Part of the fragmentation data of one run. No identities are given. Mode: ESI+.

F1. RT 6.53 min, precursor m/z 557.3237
**very strong [60-100%]** 524.951,525.943,541.954
**strong [25-60%]** 538.955,542.975
**medium [5-25%]** 496.990,526.961,529.014,539.925,543.985

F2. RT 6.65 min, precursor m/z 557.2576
**very strong [60-100%]** 524.959,525.984,541.961
**strong [25-60%]** 526.921,538.996
**medium [5-25%]** 513.033,528.986,529.990,539.952,543.002

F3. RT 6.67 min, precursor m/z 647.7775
**very strong [60-100%]** 603.287,629.286
**strong [25-60%]** 557.288,604.258,630.260
**medium [5-25%]** 500.291,585.272,601.346,611.271,619.272

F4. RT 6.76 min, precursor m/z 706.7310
**very strong [60-100%]** 560.306
**strong [25-60%]** 561.339
**medium [5-25%]** 380.262,398.278,399.297,562.332
**weak [0-5%]** 704.362

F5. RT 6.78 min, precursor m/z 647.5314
**very strong [60-100%]** 603.273,629.260
**strong [25-60%]** 557.301,604.263
**medium [5-25%]** 585.309,601.341,611.303,619.288,630.272,631.268

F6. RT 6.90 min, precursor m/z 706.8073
**very strong [60-100%]** 560.362
**strong [25-60%]** 398.295,561.321
**medium [5-25%]** 380.298,399.341,562.304
**weak [0-5%]** 366.307

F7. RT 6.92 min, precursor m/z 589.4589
**very strong [60-100%]** 322.123,393.196
**strong [25-60%]** 323.064,530.987,571.132
**medium [5-25%]** 209.107,381.236,531.990,556.969,557.943

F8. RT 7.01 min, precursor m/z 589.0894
**very strong [60-100%]** 322.148
**strong [25-60%]** 393.186
**medium [5-25%]** 181.153,209.118,268.124,294.055,323.151,381.222,394.211,540.978

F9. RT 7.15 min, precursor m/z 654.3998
**very strong [60-100%]** 636.365
**strong [25-60%]** 326.192,522.315,572.292,637.352
**medium [5-25%]** 409.272,411.340,428.282,439.273,541.356

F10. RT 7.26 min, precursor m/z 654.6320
**very strong [60-100%]** 636.336
**strong [25-60%]** 522.311,637.346
**medium [5-25%]** 409.244,411.380,428.248,439.230,496.305,540.327,574.308

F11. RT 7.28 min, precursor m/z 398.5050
**very strong [60-100%]** 157.122,253.157,396.282
**strong [25-60%]** 145.080,298.210,327.225,328.291,380.207,382.265,383.279

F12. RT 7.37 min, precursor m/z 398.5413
**very strong [60-100%]** 324.065
**strong [25-60%]** 253.179,327.268,366.101,367.196,381.251,382.256,383.268,384.098,396.207

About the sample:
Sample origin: Fungi
Instrument: amaZon X
Preparation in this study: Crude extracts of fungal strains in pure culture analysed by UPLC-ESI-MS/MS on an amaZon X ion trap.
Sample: material: crude extract of pure fungal culture; setting: root endosphere isolate; method: UPLC-ESI-MS/MS, amaZon X
Data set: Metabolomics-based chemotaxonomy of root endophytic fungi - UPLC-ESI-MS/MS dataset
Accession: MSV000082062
